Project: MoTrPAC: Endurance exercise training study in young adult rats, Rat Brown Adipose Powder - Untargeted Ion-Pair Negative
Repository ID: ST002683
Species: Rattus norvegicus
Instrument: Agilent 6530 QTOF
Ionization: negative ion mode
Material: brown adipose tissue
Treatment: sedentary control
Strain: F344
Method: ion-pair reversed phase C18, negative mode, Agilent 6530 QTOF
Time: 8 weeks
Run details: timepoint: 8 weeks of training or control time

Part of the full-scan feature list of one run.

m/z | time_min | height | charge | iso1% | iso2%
409.264 | 15.79 | 2.1e3 | - | - | -
1180.195 | 15.80 | 8.1e3 | 1 | 39 | 16
465.299 | 15.80 | 2.8e3 | - | - | -
349.236 | 15.80 | 2.7e3 | - | - | -
1051.516 | 15.80 | 2.1e3 | 1 | 72 | -
415.308 | 15.82 | 3.4e3 | - | - | -
352.212 | 15.82 | 2.6e3 | - | - | -
1059.362 | 15.82 | 2.3e3 | 1 | 52 | -
472.245 | 15.82 | 2.1e3 | - | - | -
974.384 | 15.84 | 4.7e3 | 1 | 46 | -
613.338 | 15.84 | 2.8e3 | - | - | -
530.327 | 15.84 | 2.2e3 | - | - | -
389.304 | 15.85 | 9.3e3 | 1 | 27 | -
486.876 | 15.85 | 9.0e3 | - | - | -
596.356 | 15.85 | 2.6e3 | - | - | -
571.854 | 15.87 | 1.1e4 | - | - | -
996.742 | 15.87 | 8.2e3 | - | - | -
610.373 | 15.87 | 7.1e3 | 1 | 53 | -
1166.697 | 15.87 | 5.8e3 | - | - | -
231.944 | 15.87 | 4.7e3 | - | - | -
826.787 | 15.89 | 9.9e3 | - | - | -
911.764 | 15.89 | 8.5e3 | 1 | 11 | 8
715.416 | 15.89 | 7.0e3 | 1 | 46 | -
1081.719 | 15.89 | 6.9e3 | 1 | 13 | -
755.446 | 15.89 | 3.1e3 | 1 | 44 | -
695.352 | 15.89 | 3.0e3 | 1 | 37 | -
877.500 | 15.89 | 2.7e3 | 1 | 61 | -
712.439 | 15.89 | 2.4e3 | 1 | 59 | -
566.102 | 15.89 | 2.3e3 | - | - | -
692.445 | 15.89 | 2.2e3 | 1 | 40 | -
651.079 | 15.89 | 2.0e3 | - | - | -
250.145 | 15.90 | 2.8e3 | - | - | -
450.299 | 15.90 | 2.8e3 | - | - | -
744.287 | 15.92 | 8.7e3 | 1 | 31 | -
1032.368 | 15.92 | 6.9e3 | 1 | 40 | 18
829.265 | 15.92 | 6.1e3 | 1 | 36 | -
914.242 | 15.92 | 4.7e3 | - | - | -
999.220 | 15.92 | 4.0e3 | - | - | -
489.355 | 15.92 | 3.4e3 | 1 | 33 | -
821.451 | 15.92 | 3.4e3 | 1 | 52 | -
256.237 | 15.92 | 3.1e3 | - | - | -
633.486 | 15.92 | 2.8e3 | - | - | -
205.083 | 15.92 | 2.6e3 | - | - | -
1054.349 | 15.92 | 2.1e3 | - | - | -
1169.174 | 15.92 | 2.1e3 | - | - | -
469.259 | 15.92 | 2.0e3 | - | - | -
905.197 | 15.94 | 1.1e4 | 1 | 29 | -
990.173 | 15.94 | 8.3e3 | - | - | -
1075.153 | 15.94 | 6.3e3 | - | - | -
970.670 | 15.94 | 5.9e3 | 1 | 59 | -
486.380 | 15.94 | 5.4e3 | 1 | 29 | -
1068.586 | 15.94 | 5.2e3 | - | - | -
1153.561 | 15.94 | 3.6e3 | - | - | -
491.320 | 15.94 | 2.4e3 | - | - | -
983.607 | 15.95 | 6.4e3 | 1 | 51 | -
647.290 | 15.95 | 4.6e3 | 1 | 53 | -
644.317 | 15.95 | 4.1e3 | 1 | 36 | -
1173.628 | 15.97 | 7.2e3 | 1 | 67 | 20
543.306 | 15.97 | 7.0e3 | - | - | -
1075.712 | 15.97 | 3.7e3 | 1 | 63 | -
437.267 | 15.98 | 5.4e3 | 1 | 25 | -
835.550 | 15.98 | 5.2e3 | 1 | 47 | -
415.309 | 15.98 | 5.2e3 | - | - | -
143.992 | 15.98 | 4.9e3 | - | - | -
500.264 | 15.98 | 3.8e3 | - | - | -
457.328 | 15.98 | 2.2e3 | - | - | -
1085.675 | 15.98 | 2.1e3 | 1 | 51 | -
1190.719 | 16.00 | 9.7e3 | 1 | 57 | 22
749.358 | 16.00 | 6.3e3 | 1 | 29 | -
558.333 | 16.00 | 5.4e3 | 1 | 29 | 53
1187.743 | 16.00 | 5.3e3 | 1 | 72 | -
746.384 | 16.00 | 4.7e3 | 1 | 36 | -
610.407 | 16.00 | 3.4e3 | 1 | 30 | -
834.532 | 16.00 | 3.4e3 | - | - | -
848.548 | 16.00 | 2.7e3 | - | - | -
727.592 | 16.00 | 2.4e3 | - | - | -
878.629 | 16.02 | 3.6e3 | 1 | 50 | 25
293.248 | 16.03 | 2.9e3 | - | - | -
758.532 | 16.05 | 2.2e3 | - | - | -
434.170 | 16.05 | 2.1e3 | - | - | -
422.214 | 16.07 | 1.0e4 | 1 | 24 | -
506.325 | 16.07 | 8.9e3 | 1 | 32 | -
1056.818 | 16.07 | 6.8e3 | 1 | 55 | 25
945.577 | 16.07 | 4.7e3 | 1 | 52 | 17
942.605 | 16.07 | 2.9e3 | - | - | -
414.360 | 16.07 | 2.2e3 | - | - | -
501.245 | 16.07 | 2.1e3 | - | - | -
419.242 | 16.08 | 9.7e3 | 1 | 26 | -
437.144 | 16.08 | 6.9e3 | - | - | -
811.676 | 16.08 | 5.3e3 | 1 | 70 | -
618.432 | 16.08 | 5.2e3 | 1 | 34 | -
752.333 | 16.08 | 3.9e3 | 1 | 45 | -
425.188 | 16.08 | 3.8e3 | 1 | 31 | -
439.140 | 16.08 | 2.9e3 | - | - | -
948.554 | 16.08 | 2.9e3 | 1 | 53 | -
494.326 | 16.08 | 2.6e3 | - | - | -
630.389 | 16.08 | 2.1e3 | - | - | -
608.393 | 16.10 | 5.0e3 | 1 | 42 | -
549.343 | 16.10 | 2.6e3 | 1 | 37 | -
504.218 | 16.10 | 2.5e3 | - | - | -
611.369 | 16.12 | 8.6e3 | 1 | 46 | -
1051.518 | 16.12 | 2.0e3 | - | - | -
1180.195 | 16.15 | 1.1e4 | 1 | 28 | 16
537.489 | 16.15 | 1.0e4 | 1 | 49 | -
559.472 | 16.15 | 6.8e3 | 1 | 46 | -
842.289 | 16.15 | 3.2e3 | - | - | -
413.268 | 16.18 | 1.1e4 | 1 | 27 | -
854.628 | 16.18 | 9.8e3 | 1 | 51 | 15
685.518 | 16.18 | 4.6e3 | 1 | 59 | -
613.524 | 16.18 | 4.0e3 | 1 | 49 | -
732.451 | 16.18 | 3.1e3 | 1 | 27 | -
533.208 | 16.18 | 3.0e3 | - | - | -
527.259 | 16.18 | 2.5e3 | - | - | -
669.459 | 16.18 | 2.2e3 | - | - | -
445.255 | 16.20 | 1.1e4 | 1 | 22 | -
670.464 | 16.20 | 1.1e4 | 1 | 42 | 9
451.204 | 16.20 | 7.9e3 | 1 | 21 | -
886.613 | 16.20 | 6.7e3 | 1 | 42 | 16
889.590 | 16.20 | 5.7e3 | 1 | 46 | 20
717.506 | 16.20 | 4.7e3 | 1 | 52 | -
611.544 | 16.20 | 4.6e3 | - | - | -
130.944 | 16.20 | 4.4e3 | - | - | -
939.737 | 16.20 | 4.0e3 | 1 | 61 | -
752.469 | 16.20 | 3.1e3 | - | - | -
720.479 | 16.20 | 2.7e3 | 1 | 58 | -
1012.245 | 16.20 | 2.4e3 | - | - | -
424.190 | 16.20 | 2.1e3 | - | - | -
463.160 | 16.22 | 9.8e3 | 1 | 26 | 44
889.724 | 16.22 | 8.9e3 | 1 | 61 | -
530.233 | 16.22 | 4.4e3 | 1 | 21 | -
651.448 | 16.22 | 2.4e3 | 1 | 57 | -
771.479 | 16.23 | 3.1e3 | 1 | 55 | -
818.627 | 16.23 | 2.0e3 | 1 | 60 | -
949.881 | 16.23 | 2.0e3 | 1 | 63 | -
612.547 | 16.25 | 2.4e3 | - | - | -
460.186 | 16.25 | 2.1e3 | - | - | -
549.293 | 16.28 | 6.1e3 | 1 | 29 | -
634.270 | 16.28 | 5.0e3 | 1 | 26 | -
481.124 | 16.28 | 3.0e3 | - | - | -
889.203 | 16.28 | 2.8e3 | - | - | -
578.349 | 16.30 | 8.5e3 | 1 | 48 | 15
719.248 | 16.30 | 4.3e3 | 1 | 26 | -
804.225 | 16.30 | 3.5e3 | - | - | -
974.179 | 16.30 | 2.8e3 | - | - | -
373.297 | 16.32 | 3.1e3 | - | - | -
494.307 | 16.33 | 4.9e3 | - | - | -
354.226 | 16.33 | 2.8e3 | - | - | -
351.252 | 16.33 | 2.8e3 | - | - | -
337.236 | 16.33 | 2.2e3 | - | - | -
418.300 | 16.35 | 2.8e3 | - | - | -
566.102 | 16.35 | 2.4e3 | - | - | -
569.358 | 16.37 | 4.6e3 | - | - | -
911.764 | 16.38 | 1.1e4 | - | - | -
492.320 | 16.38 | 3.5e3 | - | - | -
651.079 | 16.38 | 2.6e3 | - | - | -
495.298 | 16.38 | 2.1e3 | - | - | -
793.305 | 16.38 | 2.1e3 | - | - | -
445.369 | 16.40 | 9.5e3 | 1 | 33 | -
1166.696 | 16.40 | 8.2e3 | - | - | -
708.328 | 16.40 | 4.3e3 | 1 | 39 | -
1122.996 | 16.40 | 2.7e3 | 1 | 33 | -
391.291 | 16.40 | 2.7e3 | - | - | -
996.742 | 16.42 | 1.0e4 | - | - | -
604.365 | 16.42 | 6.3e3 | - | - | -
444.316 | 16.42 | 4.5e3 | 1 | 32 | -
506.242 | 16.42 | 2.3e3 | - | - | -
596.393 | 16.43 | 8.7e3 | 1 | 30 | 14
231.944 | 16.43 | 6.1e3 | - | - | -
684.345 | 16.43 | 4.8e3 | 1 | 27 | -
467.287 | 16.43 | 3.4e3 | 1 | 47 | -
443.248 | 16.43 | 3.2e3 | - | - | -
939.276 | 16.43 | 3.2e3 | 1 | 31 | -
854.301 | 16.43 | 3.1e3 | 1 | 43 | -
410.162 | 16.43 | 2.8e3 | - | - | -
615.535 | 16.43 | 2.1e3 | - | - | -
399.322 | 16.43 | 2.1e3 | - | - | -
1081.719 | 16.45 | 9.1e3 | - | - | -
386.327 | 16.45 | 3.8e3 | 1 | 32 | -
390.311 | 16.45 | 3.1e3 | - | - | -
489.177 | 16.45 | 2.4e3 | - | - | -
1024.255 | 16.45 | 2.1e3 | - | - | -
63.993 | 16.47 | 4.1e3 | - | - | -
357.280 | 16.50 | 5.5e3 | 1 | 31 | -
848.563 | 16.50 | 4.0e3 | - | - | -
861.502 | 16.50 | 3.2e3 | 1 | 66 | -
401.899 | 16.52 | 1.0e4 | - | - | -
868.064 | 16.52 | 2.9e3 | 1 | 28 | -
316.921 | 16.53 | 5.2e3 | - | - | -
354.227 | 16.53 | 3.7e3 | - | - | -
351.251 | 16.53 | 3.2e3 | - | - | -
820.550 | 16.53 | 2.2e3 | - | - | -
980.434 | 16.57 | 5.2e3 | 1 | 49 | 25
445.369 | 16.58 | 5.5e3 | 1 | 39 | -
772.513 | 16.58 | 4.2e3 | - | - | -
748.486 | 16.58 | 3.1e3 | 1 | 44 | -
851.540 | 16.60 | 1.0e4 | 1 | 48 | -
877.556 | 16.60 | 4.0e3 | 1 | 69 | -
571.373 | 16.60 | 3.9e3 | 1 | 39 | -
936.518 | 16.60 | 3.8e3 | - | - | -
493.330 | 16.60 | 2.3e3 | - | - | -
